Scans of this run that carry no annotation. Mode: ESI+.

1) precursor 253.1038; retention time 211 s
M/Z        I(rel) %
253.103    100.0
123.040    43.8
137.059    39.6
179.065    30.8
234.951    23.2
221.113    12.7
80.021     10.7
176.982    9.6
234.927    8.5
212.964    8.2
193.123    7.9
251.032    7.9
140.981    7.3
165.045    6.5

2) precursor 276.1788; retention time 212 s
M/Z        I(rel) %
234.949    100.0
257.964    59.5
252.962    47.5
276.179    33.0
216.964    25.0
206.977    22.0
200.947    17.0
170.972    16.0
177.040    16.0
180.951    16.0
252.937    16.0
149.056    15.5
216.084    15.5
175.067    15.0

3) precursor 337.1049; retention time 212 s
M/Z        I(rel) %
337.104    100.0
314.926    16.2
294.915    13.3
146.988    11.7
249.733    11.1
171.002    10.5
297.026    9.8
166.074    9.5
218.066    9.5
162.059    9.2
330.094    9.2
309.912    8.9
327.111    8.6
335.127    8.6

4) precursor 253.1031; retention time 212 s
M/Z        I(rel) %
253.104    100.0
123.042    46.8
179.067    42.0
137.056    30.0
234.943    18.8
121.059    9.5
180.070    8.8
240.168    8.4
231.750    8.2
216.926    6.9
247.925    6.9
202.999    6.5
125.004    5.6
232.862    5.4

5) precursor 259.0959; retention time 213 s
M/Z        I(rel) %
259.093    100.0
252.948    32.3
217.049    16.3
253.952    13.2
205.052    11.9
189.051    9.8
254.961    8.8
201.055    8.4
227.071    7.5
229.049    7.5
230.107    6.3
206.048    6.1
234.951    5.8
233.080    5.4

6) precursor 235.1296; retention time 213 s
M/Z        I(rel) %
235.129    100.0
168.988    14.7
216.930    14.7
219.062    13.3
231.935    9.7
160.053    8.6
231.995    8.2
229.975    7.9
170.953    6.8
193.906    6.8
212.968    6.1
165.019    4.3
221.045    4.3

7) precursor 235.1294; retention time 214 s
M/Z        I(rel) %
235.128    100.0
212.964    11.0
115.057    10.6
167.924    9.5
75.071     8.4
213.964    7.9
198.936    7.3
224.086    7.3
229.996    6.6
174.046    6.4
114.969    6.0
184.971    5.5
203.952    5.5
194.053    4.9

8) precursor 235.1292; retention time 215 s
M/Z        I(rel) %
235.129    100.0
133.102    9.9
201.160    8.4
120.950    7.3
191.131    7.3
200.924    7.0
229.939    7.0
230.000    7.0
194.122    6.6
212.961    5.9

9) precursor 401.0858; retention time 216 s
M/Z        I(rel) %
105.031    100.0
149.060    19.0
163.053    17.1
307.044    13.9
354.093    13.1
97.065     11.5
257.082    11.5
286.047    11.5
317.957    11.5
355.096    11.5
185.111    11.1
356.083    11.1
378.023    11.1
106.033    10.7

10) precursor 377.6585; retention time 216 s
M/Z        I(rel) %
377.659    100.0
340.659    25.9
369.143    17.7
368.655    15.2
345.654    13.8
303.097    11.8
300.197    11.2
363.175    11.2
221.015    10.7
281.086    10.4
344.660    10.4
354.655    10.4
345.145    9.3
128.983    9.0

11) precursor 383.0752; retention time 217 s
M/Z        I(rel) %
105.032    100.0
383.075    46.8
106.035    12.4
381.120    3.4
105.002    3.1
154.938    3.1
299.014    3.1
376.376    3.1
239.931    3.0
299.899    3.0
261.034    2.9
281.061    2.9
339.899    2.9
370.866    2.8

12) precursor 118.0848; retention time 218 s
M/Z        I(rel) %
118.086    100.0
107.013    7.7
115.055    5.7
76.025     4.2

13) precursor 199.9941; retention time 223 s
M/Z        I(rel) %
199.997    100.0
158.004    53.7
176.971    53.2
174.965    18.1
174.981    17.6
83.020     13.7
186.049    12.7
177.984    12.2
185.042    11.7
164.945    11.2
176.007    11.2
188.072    11.2
114.973    10.7
181.989    10.7

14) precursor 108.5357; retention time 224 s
M/Z        I(rel) %
96.010     100.0
86.004     50.9
95.993     41.5

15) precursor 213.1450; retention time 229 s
M/Z        I(rel) %
213.144    100.0
142.988    36.7
162.009    20.7
172.966    17.9
190.001    13.0
84.953     9.8
187.063    9.8
209.029    9.0
194.910    8.2
177.124    7.9
193.059    7.1
195.111    7.1
122.031    6.8
133.980    6.8

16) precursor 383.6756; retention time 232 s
M/Z        I(rel) %
383.676    100.0
374.664    11.1
360.669    5.9
369.386    4.0
368.664    3.9
253.118    3.6
305.020    3.3
136.069    3.2
337.757    3.2
232.083    2.7
356.175    2.7
369.659    2.7
327.126    2.6
361.178    2.6

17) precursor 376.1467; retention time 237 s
M/Z        I(rel) %
376.145    100.0
130.062    20.9
284.095    4.6
229.098    4.2
356.091    4.2
328.828    3.2
353.003    3.1
205.085    3.1
264.069    2.9
293.103    2.9
180.076    2.8
202.113    2.8
141.934    2.7
191.073    2.7

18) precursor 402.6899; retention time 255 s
M/Z        I(rel) %
402.690    100.0
130.064    10.2
353.150    2.5
311.141    2.3
354.157    2.1
243.121    2.0
258.106    2.0
170.060    1.9
294.174    1.9
389.207    1.8
140.124    1.7
393.692    1.6
260.116    1.6
131.083    1.5

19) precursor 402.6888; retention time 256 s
M/Z        I(rel) %
402.689    100.0
130.064    7.1
353.156    4.3
319.135    3.6
395.699    3.6
254.075    3.4
392.164    3.3
247.125    3.1
338.331    2.7
270.109    2.7
301.166    2.3
389.202    2.2
340.846    2.1
249.143    2.1

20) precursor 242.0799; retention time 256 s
M/Z        I(rel) %
242.078    100.0
224.080    22.7
189.050    15.0
209.028    13.5
227.136    12.4
215.074    11.9
181.051    11.3
230.046    10.8
201.985    9.0
187.076    8.7
229.083    8.4
239.929    8.4
81.067     8.2
140.035    7.4

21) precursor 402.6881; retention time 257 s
M/Z        I(rel) %
402.687    100.0
171.061    12.3
380.431    11.5
177.055    10.2
178.075    9.2
247.113    9.2
353.186    9.2
170.060    8.4
228.067    8.4
272.337    8.1
133.075    7.3
286.916    7.1
381.897    7.1
193.198    6.8

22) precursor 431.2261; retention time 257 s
M/Z        I(rel) %
431.223    100.0
187.094    51.0
111.044    19.4
177.051    19.0
387.851    16.6
227.130    16.2
347.127    16.2
399.980    16.2
400.896    15.8
329.896    15.4
101.056    15.0
245.138    14.6
284.966    13.0
336.890    13.0

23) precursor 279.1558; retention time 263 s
M/Z        I(rel) %
279.153    100.0
268.957    17.4
254.959    16.4
123.038    16.1
165.089    15.4
179.094    13.8
259.104    12.1
277.178    11.4
273.035    9.4
125.095    8.7
142.995    8.4
231.935    8.4
267.952    8.4
276.069    8.4

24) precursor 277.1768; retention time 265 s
M/Z        I(rel) %
277.177    100.0
252.962    48.2
234.953    37.9
257.960    15.0
216.937    13.4
190.020    12.6
229.091    12.6
229.988    12.6
253.015    11.9
203.016    11.5
208.927    10.3
223.022    10.3
264.059    10.3
131.085    9.5

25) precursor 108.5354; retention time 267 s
M/Z        I(rel) %
98.511     100.0
87.005     14.6
87.505     14.3
96.008     12.8
105.057    11.7
106.523    7.7
97.513     6.2
105.375    4.0

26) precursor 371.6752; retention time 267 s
M/Z        I(rel) %
371.676    100.0
349.664    10.1
350.167    4.3
335.663    3.5
340.660    2.9
285.140    2.4
328.151    2.1
327.166    1.8
349.720    1.7
320.663    1.6
357.673    1.6
328.655    1.4
301.143    1.3
353.660    1.2

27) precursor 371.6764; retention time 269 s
M/Z        I(rel) %
371.675    100.0
343.079    30.5
340.657    15.5
315.086    12.4
357.097    11.5
299.137    9.3
327.149    9.3
322.813    8.9
335.671    8.5
312.890    8.2
362.669    8.2
266.926    7.0
313.072    7.0
309.140    6.8

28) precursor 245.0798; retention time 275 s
M/Z        I(rel) %
245.078    100.0
191.033    22.4
190.061    15.0
189.056    14.3
131.048    13.6
165.177    11.2
177.046    8.4
203.017    7.6
239.934    7.6
119.048    6.7
230.934    6.4
175.035    6.2
123.004    6.0
147.077    6.0

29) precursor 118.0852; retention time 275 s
M/Z        I(rel) %
118.084    100.0
95.006     8.3

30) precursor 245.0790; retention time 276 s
M/Z        I(rel) %
245.077    100.0
147.044    23.0
191.034    19.7
163.111    16.0
231.921    15.0
201.022    13.1
212.909    13.1
218.060    12.7
173.059    11.7
189.055    11.7
203.033    11.7
202.061    11.3
229.083    11.3
188.042    10.8

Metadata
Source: Citrus sinensis
Instrument: maXis 4G
Preparation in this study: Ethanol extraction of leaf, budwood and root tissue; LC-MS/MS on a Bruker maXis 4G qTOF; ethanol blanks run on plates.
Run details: strain: Parson Brown scion; health: Sick; setting: orchard grove; disease rating: 3; extract: ethanol; material: Budwood; genotype: rootstock Sour Orange
Data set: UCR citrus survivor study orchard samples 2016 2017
